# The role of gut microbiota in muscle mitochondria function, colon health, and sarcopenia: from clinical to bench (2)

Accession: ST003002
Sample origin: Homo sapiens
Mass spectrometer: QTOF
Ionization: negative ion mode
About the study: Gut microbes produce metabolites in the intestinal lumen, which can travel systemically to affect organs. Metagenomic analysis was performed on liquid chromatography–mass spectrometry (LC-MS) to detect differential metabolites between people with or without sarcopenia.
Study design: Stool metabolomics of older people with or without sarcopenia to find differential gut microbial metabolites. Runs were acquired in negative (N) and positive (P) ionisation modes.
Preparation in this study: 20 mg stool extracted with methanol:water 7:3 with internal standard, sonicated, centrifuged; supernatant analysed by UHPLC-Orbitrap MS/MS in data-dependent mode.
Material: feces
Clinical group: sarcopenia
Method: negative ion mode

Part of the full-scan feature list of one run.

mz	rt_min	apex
795.449	6.60	3.7e2
329.232	6.62	5.8e2
110.984	6.62	3.3e2
197.930	6.63	3.3e2
981.016	6.63	2.8e2
119.947	6.64	4.7e2
589.176	6.64	2.8e2
202.153	6.65	7.2e2
768.862	6.65	2.3e2
405.263	6.65	6.5e2
567.196	6.65	5.6e2
270.974	6.65	3.3e2
692.064	6.65	3.2e2
364.937	6.65	3.0e2
470.189	6.67	8.6e2
143.991	6.67	3.6e2
277.141	6.68	5.6e2
275.035	6.69	7.2e2
237.149	6.69	6.3e2
500.321	6.69	5.0e2
387.968	6.69	4.6e2
380.024	6.69	4.0e2
114.934	6.69	2.8e2
443.255	6.69	5.4e2
365.920	6.69	3.3e2
564.206	6.70	1.1e3
243.160	6.71	8.1e2
634.888	6.71	2.7e2
417.321	6.72	9.7e2
499.917	6.73	2.7e2
200.137	6.73	2.7e2
397.166	6.74	4.8e2
326.013	6.74	3.2e2
211.946	6.75	1.1e3
258.818	6.75	3.9e2
218.006	6.75	2.6e2
345.170	6.76	6.8e2
253.827	6.76	3.3e2
520.908	6.76	2.8e2
197.905	6.77	1.0e3
408.165	6.77	5.4e2
553.315	6.78	3.1e2
418.324	6.79	2.7e2
199.902	6.79	3.6e2
529.865	6.81	3.0e2
179.841	6.81	2.9e2
198.907	6.83	7.3e2
668.398	6.83	5.2e2
259.191	6.83	3.9e2
641.379	6.83	3.0e2
511.272	6.84	8.0e2
425.199	6.84	7.1e2
243.790	6.84	3.8e2
211.000	6.85	3.7e2
217.850	6.85	3.5e2
427.213	6.85	2.7e2
363.941	6.86	3.8e2
172.884	6.88	6.1e2
145.864	6.88	5.1e2
364.938	6.88	3.0e2
369.173	6.89	1.0e3
567.191	6.89	6.9e2
939.456	6.89	6.6e2
393.276	6.89	5.9e2
443.255	6.89	4.4e2
405.262	6.89	4.0e2
963.450	6.89	2.9e2
135.895	6.89	2.5e2
257.175	6.89	2.5e2
391.284	6.89	8.2e2
570.169	6.89	6.7e2
527.183	6.89	6.3e2
222.830	6.89	4.0e2
589.174	6.89	3.6e2
371.162	6.90	4.7e2
961.438	6.90	4.5e2
189.861	6.91	3.4e2
191.858	6.91	2.9e2
377.199	6.92	3.1e2
157.087	6.93	5.0e2
479.300	6.94	4.7e2
193.815	6.94	3.1e2
634.887	6.94	2.8e2
465.313	6.97	3.1e2
446.229	6.98	5.3e2
553.317	6.98	4.1e2
449.911	6.99	5.8e2
367.079	6.99	5.0e2
509.194	6.99	4.6e2
243.065	6.99	4.5e2
572.184	6.99	4.2e2
591.190	6.99	3.6e2
164.012	7.00	7.7e2
270.053	7.00	7.0e2
143.108	7.00	6.8e2
370.052	7.00	3.7e2
965.468	7.01	4.2e2
173.013	7.01	3.1e2
410.230	7.02	4.0e2
134.869	7.02	2.6e2
